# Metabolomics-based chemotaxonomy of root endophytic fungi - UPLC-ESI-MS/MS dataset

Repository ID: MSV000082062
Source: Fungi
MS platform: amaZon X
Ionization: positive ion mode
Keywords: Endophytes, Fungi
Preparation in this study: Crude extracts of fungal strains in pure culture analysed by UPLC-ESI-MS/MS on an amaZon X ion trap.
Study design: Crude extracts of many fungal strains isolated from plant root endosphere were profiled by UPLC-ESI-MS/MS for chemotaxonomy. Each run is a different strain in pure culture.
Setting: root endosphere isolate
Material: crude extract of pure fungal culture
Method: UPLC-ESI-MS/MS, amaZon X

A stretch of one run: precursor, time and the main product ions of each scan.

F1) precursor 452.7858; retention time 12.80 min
-----
184.217/8
239.107/5
244.261/10
283.108/6
295.136/8
309.175/35
311.217/6
325.151/34
339.114/5
408.313/5
410.243/16
410.717/4
411.205/51
412.210/6
413.175/100
430.873/11
431.220/5
431.816/12
432.174/13
433.077/23
433.303/9
433.918/13
434.211/6
435.256/18
436.354/8
449.969/5
450.402/7
451.232/9
-----

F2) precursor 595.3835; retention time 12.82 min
-----
313.281/12
323.290/14
331.231/7
339.208/7
349.315/15
377.248/10
447.258/14
449.289/17
463.251/19
464.258/16
523.329/100
524.267/9
525.313/7
535.366/10
551.314/19
553.102/26
554.091/43
554.468/15
555.152/11
559.288/13
561.261/8
575.356/18
575.995/10
576.231/10
576.436/8
577.358/40
578.274/16
593.328/28
-----

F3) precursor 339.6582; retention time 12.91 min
-----
125.104/2
135.143/3
137.158/2
149.190/6
153.153/4
163.184/4
167.162/3
171.143/6
177.195/4
181.097/4
183.158/2
185.164/4
191.214/5
195.167/5
199.157/5
209.147/3
213.181/7
223.210/4
227.191/6
237.185/3
241.195/10
251.204/2
255.194/7
269.236/4
303.307/35
304.346/5
321.280/100
322.278/18
-----

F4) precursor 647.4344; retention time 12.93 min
-----
235.071/4
329.071/7
347.186/7
385.244/10
441.305/29
442.345/6
507.084/4
527.347/5
529.216/4
545.461/4
591.407/8
592.405/4
600.552/4
601.332/6
603.216/7
611.355/100
612.354/27
612.932/4
613.445/8
628.353/11
628.633/4
629.932/5
630.276/8
637.715/7
639.225/6
639.819/5
640.219/4
645.431/19
-----

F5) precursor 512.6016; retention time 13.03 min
-----
227.105/2
228.242/13
229.283/1
230.195/2
255.142/2
256.250/100
257.265/16
275.034/2
281.178/3
283.251/64
284.290/21
311.299/25
312.288/7
313.223/3
327.233/2
341.199/3
379.384/1
420.244/2
435.116/2
451.209/2
455.168/2
465.349/1
472.176/1
477.261/2
493.387/4
494.351/20
495.269/7
496.184/2
-----

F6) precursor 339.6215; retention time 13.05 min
-----
153.011/18
170.973/40
185.004/100
186.975/37
188.937/26
198.961/34
203.006/19
210.955/16
212.992/42
221.067/16
223.033/19
225.011/25
226.981/42
237.281/18
239.025/33
241.055/31
250.990/23
268.031/19
269.060/27
283.081/55
289.352/20
295.093/27
297.108/36
303.211/57
311.162/22
320.168/22
321.259/65
322.231/16
-----

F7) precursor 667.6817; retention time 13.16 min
-----
305.257/13
309.238/12
313.167/4
332.291/3
333.320/27
334.257/6
335.337/4
351.268/100
352.270/37
359.221/4
360.166/3
367.210/4
369.292/77
370.258/17
371.253/6
377.319/71
378.283/17
395.314/43
396.336/10
413.145/4
622.351/6
631.383/11
632.423/4
633.451/3
649.492/57
650.429/32
651.406/6
665.461/3
-----

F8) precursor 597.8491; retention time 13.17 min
-----
277.200/3
282.247/2
305.221/6
309.358/3
323.231/36
324.307/5
333.288/14
334.248/2
335.288/2
341.274/13
351.310/100
352.277/31
353.296/3
369.289/26
370.377/4
465.277/2
481.363/1
521.017/2
528.147/1
561.409/2
563.147/1
578.606/1
579.400/70
580.380/23
581.272/4
581.469/3
587.679/1
589.584/1
-----

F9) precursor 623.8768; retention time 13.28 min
-----
303.193/4
305.068/2
305.380/11
309.171/2
323.224/5
331.274/10
333.259/21
334.334/9
336.409/3
349.265/75
350.328/15
351.293/100
352.281/28
353.368/4
359.332/4
366.976/4
367.287/29
368.280/7
369.300/37
370.289/9
371.303/5
377.277/15
377.350/2
553.266/4
589.836/2
605.413/95
606.379/29
607.443/5
-----

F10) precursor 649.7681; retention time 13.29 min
-----
235.210/2
303.273/9
307.266/3
308.209/2
331.359/20
332.272/4
349.263/100
350.280/30
351.254/6
359.302/10
367.257/44
368.232/7
377.324/67
378.308/28
379.395/4
395.262/26
396.340/7
413.296/2
441.371/3
442.280/3
501.553/2
613.410/4
614.483/3
622.709/2
631.436/73
632.441/27
633.302/2
633.512/4
-----

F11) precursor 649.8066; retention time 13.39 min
-----
235.177/5
263.275/9
331.268/16
332.334/6
349.270/100
350.271/19
351.231/14
359.293/10
367.263/35
368.250/8
377.292/90
378.305/15
379.252/6
380.260/8
380.457/5
385.198/8
392.213/5
395.252/16
396.326/10
442.205/10
577.022/6
592.192/7
604.435/5
614.679/5
631.410/70
632.324/21
632.502/6
633.463/8
-----

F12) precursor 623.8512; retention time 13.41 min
-----
309.217/9
331.363/19
333.244/12
341.311/14
349.301/91
350.258/15
351.328/89
352.304/25
367.284/40
368.381/11
369.315/31
371.337/8
377.307/22
378.262/11
419.194/10
467.280/9
477.256/20
511.176/13
551.192/8
563.382/8
579.236/8
587.266/11
588.463/10
605.448/100
606.057/12
606.445/37
607.278/9
607.500/12
-----

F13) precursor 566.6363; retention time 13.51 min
-----
247.112/4
254.116/3
284.089/3
341.306/75
342.296/16
343.301/4
359.251/7
385.726/4
387.238/100
387.733/44
388.207/54
388.739/22
389.242/7
389.868/3
395.075/3
415.263/7
443.209/3
463.174/3
476.116/4
489.269/5
490.880/3
505.419/3
507.257/14
510.249/3
511.029/3
549.401/2
550.325/3
551.335/15
-----

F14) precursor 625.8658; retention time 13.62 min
-----
237.177/2
305.324/4
309.283/2
310.286/1
333.290/17
334.210/3
351.275/100
352.292/29
353.325/5
368.740/1
369.295/38
370.346/7
371.312/2
607.012/3
607.423/49
608.456/19
609.325/3
-----

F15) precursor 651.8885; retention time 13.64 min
-----
263.286/2
264.293/1
305.297/1
309.306/3
331.389/5
332.389/3
333.309/10
335.323/5
351.302/54
352.273/14
353.356/2
359.306/26
360.401/3
369.312/16
370.300/2
371.440/1
377.326/100
378.293/28
379.249/3
395.316/30
396.311/11
397.281/1
615.520/3
633.423/69
634.401/21
635.439/3
-----

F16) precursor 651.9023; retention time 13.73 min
-----
309.166/5
332.337/3
333.290/20
334.294/5
335.252/3
336.383/2
351.266/82
352.240/18
353.408/2
359.290/16
360.274/5
369.288/28
370.367/7
377.295/100
378.234/20
378.406/4
379.238/9
395.061/4
395.300/16
396.461/6
397.241/3
506.334/3
520.430/3
615.398/4
632.943/5
633.467/95
634.421/29
635.474/9
-----

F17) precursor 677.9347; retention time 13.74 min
-----
262.272/1
331.250/9
332.360/1
335.170/2
335.312/1
336.312/2
337.336/1
359.086/2
359.356/14
360.351/3
377.291/100
378.248/23
379.290/9
395.304/41
396.231/5
396.393/3
413.399/1
582.897/1
641.581/2
642.451/2
659.497/49
660.510/28
661.319/2
-----

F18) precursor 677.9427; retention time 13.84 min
-----
331.329/8
335.311/4
336.355/2
359.273/18
360.292/5
361.309/2
377.298/100
378.301/25
379.381/4
395.312/37
396.346/10
483.272/1
563.225/1
641.337/1
641.522/1
642.553/2
646.648/1
658.580/1
659.473/42
660.073/2
660.480/10
661.347/2
-----

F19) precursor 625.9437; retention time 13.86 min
-----
282.298/2
300.235/3
305.340/6
306.222/2
309.352/5
333.296/15
334.288/3
349.177/2
351.275/100
352.346/27
353.124/2
353.334/2
368.424/17
369.288/26
370.332/12
371.224/2
579.205/3
580.260/2
581.180/2
584.030/2
589.409/3
590.551/2
601.911/2
606.513/4
607.441/43
608.416/19
609.355/6
624.340/3
-----

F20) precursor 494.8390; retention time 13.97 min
-----
242.243/14
243.149/7
251.087/6
255.134/24
270.316/100
283.108/29
298.369/15
323.180/10
353.291/16
381.160/11
419.240/6
436.226/6
439.151/13
447.324/6
449.283/10
451.275/16
453.136/9
461.411/8
472.231/9
475.461/15
476.112/9
476.451/11
477.097/13
477.353/20
478.381/13
479.210/18
479.416/10
493.294/34
-----

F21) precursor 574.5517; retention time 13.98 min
-----
259.254/10
263.259/7
275.239/2
276.308/13
277.303/6
280.262/25
281.320/6
294.195/2
376.360/7
377.219/3
394.306/13
395.323/2
425.315/2
480.550/3
510.511/5
511.480/2
526.481/4
527.438/5
538.478/50
539.426/19
540.480/4
544.430/2
556.471/100
557.481/37
558.419/5
559.218/3
572.305/10
572.454/3
-----

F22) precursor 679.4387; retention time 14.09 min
-----
333.303/3
335.313/6
336.339/3
339.046/1
359.311/12
360.306/5
361.287/9
374.803/1
377.291/100
378.285/20
379.315/52
380.320/13
381.367/4
395.324/32
396.351/6
397.335/16
398.307/8
423.290/2
550.085/3
611.306/1
659.533/7
660.324/3
660.996/2
661.498/53
662.435/23
662.648/3
663.614/3
677.372/8
-----

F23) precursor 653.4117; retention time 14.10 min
-----
278.149/4
333.217/25
334.345/5
337.264/6
351.337/100
352.243/23
353.308/4
361.387/11
369.306/17
370.349/4
377.293/14
378.336/10
379.331/98
380.298/21
395.370/10
396.349/9
397.347/19
398.306/7
615.502/9
617.546/8
618.402/4
633.507/14
634.416/13
634.760/4
635.456/57
636.484/20
637.006/6
651.429/8
-----

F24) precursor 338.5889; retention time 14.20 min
-----
109.088/3
121.143/3
135.166/8
137.100/4
149.129/10
153.118/4
163.184/6
170.156/4
177.182/8
184.194/5
191.076/3
195.117/3
198.249/3
205.200/4
207.134/4
209.154/3
212.171/5
219.227/7
226.238/4
237.265/3
240.237/4
247.205/4
268.241/6
282.265/5
303.285/100
304.306/22
321.308/77
322.276/15
-----

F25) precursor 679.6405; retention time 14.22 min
-----
331.263/10
337.085/6
339.203/6
359.192/12
361.252/26
377.292/100
378.258/26
379.358/73
380.289/12
381.304/9
394.260/13
395.346/38
396.322/18
397.341/33
487.335/6
607.360/10
615.401/5
634.429/6
635.267/6
638.429/5
641.514/5
643.558/6
659.441/26
660.367/14
661.425/68
662.499/28
663.437/9
677.371/34
-----

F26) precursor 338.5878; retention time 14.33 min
-----
111.150/5
114.150/4
121.062/4
135.147/7
137.070/4
139.116/5
149.157/9
163.101/5
167.161/3
177.119/5
184.202/3
191.171/8
205.183/6
212.215/3
219.190/4
221.183/5
226.177/5
233.246/4
240.222/7
247.199/4
254.318/9
265.232/3
268.210/6
282.276/6
303.287/89
304.324/19
321.291/100
322.309/24
-----

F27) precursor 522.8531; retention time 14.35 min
-----
270.307/79
283.202/17
297.086/8
298.369/100
299.325/24
322.121/10
323.182/8
335.046/5
351.213/14
367.237/9
395.156/8
463.214/4
465.265/12
476.304/6
477.202/12
477.416/9
478.277/5
479.316/12
480.113/7
482.011/9
491.314/5
502.511/5
503.330/10
504.670/9
505.202/9
505.523/7
507.310/11
521.261/9
-----

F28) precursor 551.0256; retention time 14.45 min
-----
296.314/3
297.235/2
298.357/100
299.335/25
311.246/1
333.045/1
378.178/2
424.273/1
501.462/2
519.616/2
535.211/2
-----

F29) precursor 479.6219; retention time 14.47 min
-----
139.176/10
165.139/12
197.074/100
239.081/19
265.230/10
271.130/14
283.129/10
309.037/8
322.118/8
329.241/10
337.177/8
339.172/10
347.428/9
409.359/10
421.346/12
433.212/9
434.455/9
435.209/22
435.449/8
436.212/12
439.178/10
459.359/8
460.216/9
460.819/10
462.334/9
463.312/23
471.492/8
477.235/8
-----

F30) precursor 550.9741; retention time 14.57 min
-----
237.118/2
269.178/1
297.089/1
298.363/100
299.349/28
300.350/3
325.193/2
351.233/2
358.107/1
366.406/1
423.245/1
435.211/2
439.224/1
449.279/1
461.329/2
470.298/1
486.558/2
487.184/2
489.381/2
491.341/4
492.167/2
504.211/4
505.209/3
506.315/2
531.413/3
534.474/4
535.339/10
549.356/6
-----

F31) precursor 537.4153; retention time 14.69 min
-----
156.069/2
176.929/2
181.022/1
197.102/15
197.972/2
207.151/1
213.115/10
239.089/2
240.047/2
255.139/100
255.873/2
256.174/11
298.306/3
340.241/2
379.321/2
425.198/3
436.124/1
439.334/1
469.053/1
490.945/3
491.346/34
492.338/14
493.363/4
497.244/3
518.478/3
520.465/3
527.336/3
535.282/3
-----

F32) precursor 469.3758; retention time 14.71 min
-----
147.178/12
161.084/21
185.021/13
230.180/12
239.114/15
243.022/12
256.209/15
270.267/18
283.116/29
284.146/45
313.116/15
325.158/23
334.709/28
335.273/17
349.084/14
368.366/15
410.447/15
420.762/18
422.326/41
422.655/19
423.367/21
428.336/14
435.170/12
439.727/15
450.153/16
451.231/100
454.116/12
467.264/15
-----

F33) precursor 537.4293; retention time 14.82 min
-----
195.078/2
197.106/14
211.173/2
213.102/5
239.197/2
255.152/100
256.154/11
283.111/2
287.148/2
392.110/4
413.374/2
425.177/3
441.149/3
463.155/2
479.356/3
491.369/16
492.363/6
493.326/3
495.225/2
496.232/2
497.191/30
517.347/2
518.481/3
519.166/5
520.271/5
532.309/2
535.169/3
535.425/7
-----

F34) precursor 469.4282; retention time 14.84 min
-----
149.128/14
177.015/10
199.107/9
230.293/11
239.172/12
265.119/11
277.096/9
283.162/58
299.181/10
310.344/9
327.178/9
337.124/10
339.193/10
339.754/9
355.027/14
381.277/9
409.297/17
422.303/12
423.278/22
425.303/14
449.217/10
450.377/18
450.846/9
451.263/78
452.280/23
453.048/9
453.267/14
467.365/100
-----

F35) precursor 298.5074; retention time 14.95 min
-----
149.115/18
180.019/74
184.896/18
192.022/20
195.077/23
200.990/17
215.116/26
229.073/41
252.022/20
253.176/41
255.021/38
256.240/37
257.146/18
263.022/17
266.234/19
279.201/58
280.036/100
280.215/30
281.052/28
-----

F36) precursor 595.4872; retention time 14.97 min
-----
213.138/4
255.121/20
256.166/4
271.130/17
272.056/2
273.168/1
313.160/100
314.198/14
315.194/2
509.168/1
535.485/1
537.388/3
551.197/1
565.346/1
576.419/1
577.259/2
579.445/1
593.404/9
593.683/2
-----

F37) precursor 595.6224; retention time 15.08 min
-----
213.165/3
255.081/18
256.214/4
271.094/16
272.130/2
313.148/100
314.161/21
315.192/2
339.109/3
340.153/1
354.147/1
369.087/2
381.148/1
417.397/2
483.271/2
484.178/2
485.401/3
519.178/1
528.866/2
531.335/1
537.431/2
539.220/2
551.288/3
561.265/2
576.137/2
577.520/1
578.671/1
580.003/1
-----

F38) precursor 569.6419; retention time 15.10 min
-----
227.170/10
233.062/10
255.148/22
301.142/9
311.295/18
313.194/100
314.203/8
327.143/26
328.166/14
367.220/9
371.199/100
372.139/10
413.171/7
485.302/9
502.740/8
505.329/7
523.216/9
523.422/12
524.307/13
535.283/10
547.612/9
548.126/15
548.610/20
550.554/30
551.338/20
551.552/8
552.477/11
553.387/41
-----

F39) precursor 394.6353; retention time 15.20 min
-----
117.073/2
119.089/2
134.121/100
135.113/7
170.076/1
211.055/1
252.124/3
281.297/2
282.170/8
283.300/1
308.163/4
309.153/2
322.212/29
323.236/48
324.248/10
-----

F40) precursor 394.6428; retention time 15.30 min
-----
117.141/1
133.115/1
134.118/100
135.124/11
149.124/1
170.104/4
237.928/1
251.271/1
252.086/3
253.224/1
267.027/1
268.057/6
269.097/1
282.180/8
283.199/1
308.230/4
309.255/5
322.202/38
323.230/71
324.229/12
325.101/2
335.267/1
336.031/1
336.191/1
337.175/3
375.450/2
379.303/1
393.098/1
-----

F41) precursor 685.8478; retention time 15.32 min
-----
242.210/59
309.365/15
357.702/27
429.240/23
435.053/14
454.522/46
459.366/45
502.397/14
515.397/19
556.179/54
572.460/15
586.209/22
606.085/73
607.118/20
617.209/17
619.772/20
624.178/26
625.347/16
626.866/28
638.655/22
639.678/18
640.258/27
641.293/29
653.490/35
660.366/25
660.760/41
683.349/100
684.323/19
-----

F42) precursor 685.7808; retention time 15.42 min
-----
218.022/33
311.272/26
325.990/63
387.211/100
390.335/53
407.147/53
416.246/33
429.021/26
440.210/56
450.523/52
459.366/38
469.084/30
478.178/70
509.054/30
515.243/31
517.085/95
537.990/47
538.929/100
612.366/24
616.307/43
623.428/52
637.428/65
640.153/87
641.177/46
666.278/55
667.351/95
682.459/43
683.338/97
-----

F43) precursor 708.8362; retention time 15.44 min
-----
551.386/3
607.361/21
608.308/11
609.279/1
663.371/100
663.762/6
664.317/47
665.303/7
-----

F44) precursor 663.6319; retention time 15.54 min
-----
495.280/15
496.226/4
497.300/2
543.368/2
549.365/1
551.290/55
552.250/22
552.688/2
553.240/3
607.298/100
608.271/32
609.208/3
647.343/1
661.469/2
-----

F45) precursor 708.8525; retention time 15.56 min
-----
607.295/28
608.307/9
609.324/2
662.963/3
663.402/100
664.345/44
665.368/8
-----

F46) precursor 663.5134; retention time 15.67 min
-----
198.991/1
324.188/2
336.181/3
337.154/1
354.137/1
405.215/1
411.349/2
489.365/2
495.230/14
496.217/4
521.448/5
523.250/1
523.563/1
543.370/1
549.226/3
550.280/4
551.270/56
551.820/3
552.272/19
552.740/2
596.976/1
607.318/100
607.808/1
608.300/41
609.361/2
640.919/2
647.262/3
661.445/12
-----

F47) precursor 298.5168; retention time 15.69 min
-----
151.049/24
175.022/61
179.897/41
180.108/11
185.115/17
200.965/76
211.085/28
235.054/18
239.084/31
250.839/41
251.896/18
252.768/100
253.127/44
256.271/20
270.024/28
279.922/48
280.116/93
281.959/38
282.896/21
-----

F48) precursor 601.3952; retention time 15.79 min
-----
221.174/3
283.298/2
322.333/2
329.928/2
349.144/81
350.195/16
365.262/2
371.123/4
415.191/13
416.197/7
445.315/2
459.348/17
471.250/2
472.979/6
507.304/3
513.145/2
514.331/2
527.219/2
541.378/2
545.311/11
545.479/2
557.348/3
563.408/3
567.225/2
581.460/2
582.261/4
583.248/6
599.436/100
-----

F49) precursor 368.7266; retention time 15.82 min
-----
137.147/3
173.116/3
179.144/3
184.209/7
202.181/2
227.244/4
266.264/3
267.128/2
269.108/3
271.304/3
273.290/3
282.116/3
283.225/3
295.142/3
306.053/4
311.078/5
312.214/11
323.253/3
324.322/100
325.283/12
326.147/4
345.912/6
351.429/3
-----

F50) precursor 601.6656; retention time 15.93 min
-----
283.279/12
326.298/5
349.136/100
350.186/8
387.184/9
413.255/6
415.209/40
416.190/12
426.475/7
459.254/10
460.233/7
471.486/6
500.163/7
501.298/10
515.357/7
527.423/6
531.319/6
533.543/6
541.467/5
543.400/9
545.418/22
546.344/5
557.265/16
582.494/10
583.015/6
583.312/18
584.322/10
599.252/7
-----

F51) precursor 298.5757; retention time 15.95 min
-----
153.178/12
164.053/10
169.836/10
174.991/10
175.959/19
179.928/11
186.178/23
188.991/23
191.055/57
197.209/10
200.807/30
213.240/21
215.145/19
239.210/16
242.084/30
242.793/14
245.240/14
252.095/32
253.114/42
257.101/22
263.141/33
269.990/13
276.241/16
277.866/45
279.295/34
280.060/100
281.030/26
282.226/27
-----
